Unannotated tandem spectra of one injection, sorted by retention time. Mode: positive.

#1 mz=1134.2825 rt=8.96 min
158.961 7, 200.949 9
216.923 18, 226.916 7
226.952 35, 356.081 7
357.052 6, 396.885 7
510.794 6, 1134.286 100

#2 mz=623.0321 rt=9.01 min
216.924 33, 226.951 34
393.977 21, 415.962 21
455.987 17, 475.995 28
477.988 39, 540.003 86
558.016 42, 623.037 100

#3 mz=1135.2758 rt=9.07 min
158.967 21, 200.954 12
216.923 24, 218.922 12
225.042 14, 226.958 47
301.047 12, 410.859 13
1133.264 79, 1135.260 100

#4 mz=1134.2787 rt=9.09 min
158.961 16, 200.955 8
216.923 17, 226.919 10
226.954 27, 239.087 10
241.069 9, 356.062 7
430.091 7, 1134.276 100

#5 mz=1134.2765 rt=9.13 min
158.961 12, 200.949 19
216.918 24, 226.952 46
281.053 10, 352.892 11
415.011 9, 590.825 8
860.591 8, 1134.265 100

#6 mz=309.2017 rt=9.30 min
107.090 5, 111.122 5
217.091 5, 239.055 8
259.073 5, 264.051 14
279.005 6, 279.071 100
280.088 11, 307.166 5

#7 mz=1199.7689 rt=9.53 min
158.958 4, 218.985 2
410.844 3, 540.834 2
596.739 3, 754.940 2
1199.776 100

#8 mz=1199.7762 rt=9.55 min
216.912 36, 225.041 35
226.946 100, 235.216 25
362.927 26, 410.858 37
588.727 25, 651.085 26
736.877 28, 828.812 26

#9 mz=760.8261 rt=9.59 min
158.962 19, 176.065 8
184.071 51, 206.905 6
216.921 44, 218.917 14
226.951 100, 352.896 16
354.893 8, 420.904 7

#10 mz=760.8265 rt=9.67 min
158.952 14, 158.965 14
184.076 24, 216.923 60
218.918 13, 226.948 100
294.931 13, 352.904 11
354.895 10, 420.863 11

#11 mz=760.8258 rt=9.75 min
158.964 15, 184.071 27
200.950 11, 216.921 70
218.921 19, 226.952 100
294.936 8, 352.898 23
354.894 9, 420.887 12

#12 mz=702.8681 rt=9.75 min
107.972 3, 158.961 28
176.064 6, 200.951 4
216.928 11, 218.920 5
226.909 8, 226.954 100
362.932 9, 647.407 4

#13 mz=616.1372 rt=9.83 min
158.967 39, 167.060 25
216.921 83, 218.917 34
226.951 37, 286.986 22
357.065 31, 358.072 24
420.994 23, 616.134 100

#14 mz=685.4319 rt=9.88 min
685.432 100

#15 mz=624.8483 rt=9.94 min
158.965 40, 216.920 45
218.919 16, 226.951 62
352.895 6, 393.971 11
475.996 10, 540.000 19
622.025 100, 623.026 20

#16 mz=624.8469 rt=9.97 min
158.965 43, 216.922 52
218.914 15, 226.949 73
294.939 7, 352.892 10
540.005 20, 621.962 26
622.027 100, 623.027 25

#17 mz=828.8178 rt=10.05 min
158.959 15, 216.924 38
218.922 20, 226.911 10
226.952 100, 264.264 17
294.932 13, 352.900 21
362.925 15, 420.879 14

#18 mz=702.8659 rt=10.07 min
158.966 32, 162.048 3
176.048 3, 226.875 4
226.898 4, 226.951 100
227.953 5, 250.873 3
294.923 5, 362.928 11

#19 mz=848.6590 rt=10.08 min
146.979 7, 158.954 14
176.060 8, 200.944 7
216.915 12, 218.919 9
226.950 33, 362.923 6
422.851 6, 848.660 100

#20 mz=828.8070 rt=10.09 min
158.963 26, 216.920 39
218.917 16, 226.947 100
264.267 12, 294.937 11
352.900 26, 354.892 11
362.929 12, 420.876 12

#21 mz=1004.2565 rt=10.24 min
158.960 8, 226.906 10
226.951 47, 355.065 8
360.014 6, 362.903 8
430.911 10, 462.839 6
498.897 5, 1004.251 100

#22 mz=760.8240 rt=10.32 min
158.964 17, 184.073 16
200.951 8, 216.922 36
218.920 17, 226.951 100
284.904 6, 352.897 14
362.935 6, 420.867 8

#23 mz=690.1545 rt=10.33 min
158.962 36, 168.055 15
216.916 48, 226.950 86
239.099 20, 240.089 17
359.032 19, 361.022 29
686.446 15, 690.162 100

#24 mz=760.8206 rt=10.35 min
158.967 26, 216.922 56
218.920 22, 226.951 100
294.945 12, 352.900 19
362.943 7, 422.877 6
430.902 6, 693.560 6

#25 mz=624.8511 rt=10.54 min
158.962 21, 216.921 47
218.919 12, 226.951 60
477.999 10, 540.025 19
541.008 8, 558.017 8
622.031 100, 623.035 29

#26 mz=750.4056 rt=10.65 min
158.963 5, 216.921 6
226.953 15, 270.979 5
709.383 100, 710.242 5
710.385 40, 711.381 55
712.372 16, 713.378 5

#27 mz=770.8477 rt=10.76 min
158.964 17, 159.966 2
216.923 4, 226.885 3
226.950 100, 227.954 2
294.940 9, 298.030 2
362.921 23, 430.899 4

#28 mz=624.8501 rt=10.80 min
158.963 26, 216.922 53
218.922 17, 226.949 58
455.990 10, 477.994 12
539.997 26, 558.011 13
622.031 100, 623.029 18

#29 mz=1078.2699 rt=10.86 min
226.920 10, 226.951 40
241.070 13, 270.971 9
356.067 10, 357.069 11
362.916 9, 404.913 9
702.876 9, 1078.267 100

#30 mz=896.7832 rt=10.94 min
158.958 19, 216.925 30
218.911 13, 226.951 100
270.977 14, 294.939 13
352.903 18, 362.918 15
420.883 15, 421.897 10

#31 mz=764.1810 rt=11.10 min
158.966 59, 167.053 31
200.951 22, 216.919 47
218.915 19, 226.952 100
270.978 23, 361.011 26
416.025 19, 764.183 84

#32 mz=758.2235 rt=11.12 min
167.056 58, 216.925 38
225.040 26, 226.950 51
239.095 34, 299.060 100
300.065 28, 355.070 20
359.030 35, 415.042 25

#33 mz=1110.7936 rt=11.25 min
226.949 100, 294.938 23
362.895 33, 362.924 42
430.912 54, 498.901 37
566.896 34, 634.841 14
634.882 19, 702.861 21

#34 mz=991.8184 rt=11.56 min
158.963 15, 226.954 100
294.935 21, 310.988 10
312.044 11, 362.926 17
430.917 10, 447.908 12
498.906 16, 515.896 11

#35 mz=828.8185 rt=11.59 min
158.965 12, 216.926 19
226.892 7, 226.951 100
227.951 11, 280.975 8
294.946 12, 352.898 13
354.877 9, 498.900 8

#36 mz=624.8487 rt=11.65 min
158.968 23, 216.925 16
218.071 9, 226.951 40
270.980 8, 477.998 15
540.015 16, 541.025 8
622.029 100, 623.032 34

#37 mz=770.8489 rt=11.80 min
158.961 22, 226.949 100
227.955 3, 294.939 11
362.922 16, 430.912 5

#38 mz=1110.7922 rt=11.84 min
226.952 69, 294.932 25
362.923 49, 430.914 100
498.899 41, 566.834 17
566.877 27, 634.861 16
702.872 15, 770.875 12

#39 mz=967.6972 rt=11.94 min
158.965 12, 226.910 9
226.955 53, 270.968 14
294.929 13, 599.475 7
619.482 16, 899.709 100
900.716 63, 901.730 22

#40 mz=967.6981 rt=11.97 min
158.964 13, 226.949 42
422.876 13, 619.474 11
621.481 17, 622.489 13
899.595 13, 899.712 100
900.714 73, 901.715 27

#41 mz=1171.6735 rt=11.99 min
158.961 17, 226.950 100
227.956 7, 294.938 42
430.904 6, 430.947 7
899.640 8, 899.704 12
900.676 7, 900.719 11

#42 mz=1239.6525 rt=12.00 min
158.964 15, 226.951 100
227.947 6, 294.935 9
362.926 13, 430.913 8
692.878 7, 899.725 13
900.673 12, 900.718 13

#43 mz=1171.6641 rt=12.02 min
158.964 18, 226.951 100
227.951 7, 286.124 6
294.885 7, 294.941 27
362.916 6, 498.882 10
899.694 19, 900.701 10

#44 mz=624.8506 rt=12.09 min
158.965 21, 200.951 8
216.919 30, 226.950 32
352.878 7, 477.991 9
539.997 12, 558.010 7
622.026 100, 623.029 18

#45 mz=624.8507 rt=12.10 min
158.965 49, 216.924 59
218.919 10, 226.950 82
393.969 12, 540.011 26
621.893 11, 621.957 15
622.030 100, 623.038 38

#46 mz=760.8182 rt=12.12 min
135.001 8, 158.962 24
184.073 35, 200.954 10
216.923 58, 218.919 26
226.951 100, 227.952 8
294.942 9, 362.934 10

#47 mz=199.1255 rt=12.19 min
148.977 56, 150.974 34
153.042 9, 153.087 7
154.054 7, 169.080 13
170.077 8, 171.103 8
181.113 100, 182.113 16

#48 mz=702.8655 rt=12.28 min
158.964 22, 226.952 100
227.953 4, 294.937 3
362.923 12, 430.914 4

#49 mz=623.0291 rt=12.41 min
393.972 15, 413.978 15
415.973 13, 455.989 22
475.991 20, 477.993 32
540.008 89, 541.011 12
558.018 35, 623.029 100

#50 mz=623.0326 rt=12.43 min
351.963 10, 393.969 25
413.978 16, 415.969 17
455.985 22, 475.993 24
477.989 34, 540.006 100
558.019 33, 623.032 87

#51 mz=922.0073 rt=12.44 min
158.961 8, 226.954 8
288.934 4, 301.097 5
301.142 16, 350.897 5
789.949 4, 922.015 100

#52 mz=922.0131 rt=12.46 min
158.968 5, 300.113 5
301.139 16, 557.668 4
789.990 6, 922.024 100

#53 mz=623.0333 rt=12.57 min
393.969 25, 413.976 16
415.970 14, 455.987 20
475.995 29, 477.991 41
540.007 100, 541.011 14
558.015 37, 623.031 88

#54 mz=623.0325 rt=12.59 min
331.952 12, 393.971 27
413.975 14, 415.968 15
455.987 29, 475.993 24
477.989 46, 540.007 100
558.017 32, 623.033 91

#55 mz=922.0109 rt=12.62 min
168.953 1, 264.819 2
301.140 12, 302.135 2
349.344 2, 622.028 2
677.990 3, 789.927 1
790.021 3, 922.015 100

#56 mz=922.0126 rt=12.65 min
159.064 2, 282.878 2
301.140 10, 622.005 2
622.041 3, 677.957 2
719.283 2, 729.932 2
789.986 5, 922.017 100

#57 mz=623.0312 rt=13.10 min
331.953 13, 393.970 23
413.977 14, 415.971 16
455.987 20, 475.990 22
477.987 38, 540.005 100
558.017 35, 623.032 96

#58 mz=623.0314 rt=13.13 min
331.954 14, 393.971 22
413.976 13, 415.972 13
455.987 18, 475.993 24
477.989 38, 540.007 100
558.016 33, 623.032 86

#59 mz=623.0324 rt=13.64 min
331.954 13, 393.970 22
413.977 15, 415.972 13
455.987 21, 475.991 20
477.989 39, 540.006 100
558.018 34, 623.032 93

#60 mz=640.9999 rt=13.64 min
307.944 18, 520.011 15
582.010 22, 602.025 100
603.035 18, 640.999 23

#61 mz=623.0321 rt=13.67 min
393.971 23, 413.978 15
415.970 15, 455.986 16
475.994 22, 477.988 39
540.006 100, 541.012 12
558.017 34, 623.032 87

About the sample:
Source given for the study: animalia
Acquired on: maXis
Preparation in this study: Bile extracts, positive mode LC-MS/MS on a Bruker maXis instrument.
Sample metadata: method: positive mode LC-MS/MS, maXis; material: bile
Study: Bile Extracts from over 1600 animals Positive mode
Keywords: Bile Acids, Animals, Bile Salts
Accession: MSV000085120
